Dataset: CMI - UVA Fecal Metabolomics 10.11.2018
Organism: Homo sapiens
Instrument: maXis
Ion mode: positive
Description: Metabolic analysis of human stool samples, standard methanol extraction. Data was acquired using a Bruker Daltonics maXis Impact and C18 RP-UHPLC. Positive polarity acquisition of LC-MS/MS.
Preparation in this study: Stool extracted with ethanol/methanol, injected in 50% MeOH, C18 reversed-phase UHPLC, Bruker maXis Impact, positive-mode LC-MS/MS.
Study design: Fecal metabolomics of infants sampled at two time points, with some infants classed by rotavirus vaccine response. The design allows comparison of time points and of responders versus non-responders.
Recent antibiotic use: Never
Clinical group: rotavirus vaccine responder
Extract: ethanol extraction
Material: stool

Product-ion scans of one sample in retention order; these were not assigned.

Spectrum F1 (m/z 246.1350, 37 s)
{246.1366, 62},{230.1379, 47},{229.1233, 10},{228.1246, 88},{227.1022, 33},{218.1390, 17},
{209.0926, 8},{200.1288, 100},{182.1192, 23},{157.0986, 10},{132.1033, 8},{131.0587, 19},
{130.0890, 9},{130.0492, 10},{129.1028, 16},{128.1082, 9},{126.0930, 8},{116.0702, 28},
{97.0290, 9},{87.0308, 20},{86.0966, 31},{84.0438, 12}

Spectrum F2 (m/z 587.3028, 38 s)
{584.3051, 1},{296.1602, 1},{295.1603, 11},{294.1562, 63},{277.1493, 12},{276.1459, 100},
{259.1412, 3},{258.1357, 17},{248.1526, 5},{231.1440, 2},{230.1408, 19},{220.0844, 1},
{212.1294, 5},{210.1147, 2},{161.0705, 2},{145.0491, 2},{144.1014, 3},{132.1019, 5},
{88.0408, 1},{86.0973, 3}

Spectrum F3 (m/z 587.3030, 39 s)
{584.3076, 1},{295.1603, 8},{294.1565, 68},{277.1491, 14},{276.1461, 100},{259.1363, 2},
{258.1358, 20},{248.1512, 5},{231.1435, 4},{230.1396, 21},{212.1294, 3},{210.1124, 2},
{194.1172, 1},{164.1088, 1},{161.0684, 3},{144.1033, 3},{143.0576, 1},{132.1022, 3},
{128.1064, 2},{127.0390, 2},{98.0956, 1},{86.0960, 3}

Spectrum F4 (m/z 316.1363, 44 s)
{316.1384, 67},{297.1179, 7},{296.1172, 9},{296.0968, 6},{278.0994, 6},{272.1682, 6},
{272.1516, 8},{251.1155, 8},{250.1044, 7},{204.0981, 8},{199.1137, 6},{196.0973, 14},
{187.0705, 7},{165.0549, 9},{150.0642, 6},{149.0604, 100},{147.0455, 9},{143.1174, 6},
{123.0446, 23},{107.0485, 7},{105.0339, 24},{86.0965, 27}

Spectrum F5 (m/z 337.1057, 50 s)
{337.1073, 100},{317.1661, 7},{302.1396, 7},{302.1133, 6},{299.1626, 9},{285.1389, 6},
{284.1609, 6},{282.1602, 6},{281.1507, 13},{253.1142, 7},{233.0492, 6},{228.1264, 6},
{213.0795, 8},{207.1084, 6},{201.1341, 10},{164.1026, 9},{130.0498, 7},{127.0579, 7},
{124.0681, 8},{114.0555, 10},{87.0316, 13},{84.0813, 7}

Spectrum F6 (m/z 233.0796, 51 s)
{233.0786, 100},{208.9783, 13},{195.0636, 10},{190.9647, 12},{186.0726, 12},{179.0218, 10},
{177.0413, 12},{176.9859, 9},{164.1093, 9},{163.0370, 8},{162.9671, 14},{158.0704, 9},
{143.9956, 19},{142.0179, 8},{132.9866, 7},{126.0602, 11},{100.9957, 7},{100.9677, 10},
{86.0967, 7},{84.9592, 14},{82.0542, 8},{81.0351, 8}

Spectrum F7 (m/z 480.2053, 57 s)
{443.2271, 3},{425.1995, 6},{408.1765, 4},{407.1963, 5},{396.1891, 4},{395.1982, 6},
{390.1173, 4},{230.1401, 3},{225.1080, 3},{204.0884, 3},{185.0638, 3},{167.0901, 10},
{166.0874, 100},{149.0607, 16},{141.1061, 3},{131.0487, 5},{122.0597, 6},{121.0863, 7},
{120.0810, 97},{103.0546, 4},{93.0697, 3},{85.0284, 3}

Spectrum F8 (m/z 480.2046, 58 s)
{478.1822, 2},{426.1978, 3},{425.2037, 6},{396.1764, 5},{395.1963, 8},{352.0697, 3},
{330.0945, 3},{312.1189, 3},{239.1475, 3},{230.1402, 7},{221.0990, 3},{183.0304, 4},
{182.0466, 3},{167.0918, 8},{166.0869, 100},{164.1062, 7},{149.0562, 10},{131.0474, 5},
{121.0853, 5},{120.0818, 97},{108.0785, 2},{84.0440, 3}

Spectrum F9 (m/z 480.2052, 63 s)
{478.2395, 2},{478.1947, 3},{461.2323, 3},{425.1974, 2},{408.1943, 3},{407.1855, 3},
{396.1860, 4},{395.1951, 5},{316.1351, 3},{276.1448, 2},{261.1653, 2},{261.1149, 2},
{218.0993, 3},{194.1180, 2},{167.0879, 12},{166.0867, 100},{150.0572, 2},{149.0578, 7},
{138.0549, 3},{121.0843, 11},{120.0810, 78},{96.0448, 3}

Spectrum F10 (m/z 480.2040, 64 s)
{426.1867, 4},{425.2079, 4},{407.1918, 8},{396.1987, 6},{395.2032, 8},{316.1406, 3},
{231.1457, 6},{230.1396, 4},{215.1487, 3},{209.0275, 2},{198.1281, 3},{196.1272, 3},
{194.1163, 3},{167.0909, 10},{166.0871, 93},{164.1087, 4},{149.0609, 3},{121.0825, 11},
{120.0812, 100},{103.0544, 4},{96.0426, 3},{93.0689, 4}

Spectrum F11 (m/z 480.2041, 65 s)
{461.2368, 3},{444.1963, 2},{425.1949, 2},{398.1907, 2},{396.1823, 3},{395.1874, 6},
{380.9554, 2},{320.1666, 2},{283.1734, 3},{239.1366, 3},{212.1295, 3},{167.0909, 8},
{166.0876, 81},{162.0630, 2},{149.0629, 3},{131.0487, 11},{126.0553, 3},{121.0831, 10},
{120.0806, 100},{103.0530, 4},{95.0467, 2},{86.0956, 3}

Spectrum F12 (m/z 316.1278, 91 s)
{280.1182, 3},{270.1508, 4},{268.1262, 4},{234.1198, 3},{218.0359, 3},{213.1615, 3},
{204.0962, 2},{199.1171, 3},{185.1683, 6},{182.1255, 2},{169.0630, 3},{151.0723, 6},
{150.0657, 16},{149.0610, 100},{143.1211, 4},{136.9565, 3},{128.0426, 3},{105.0339, 37},
{101.9826, 3},{95.0498, 3},{86.0965, 8},{80.9163, 3}
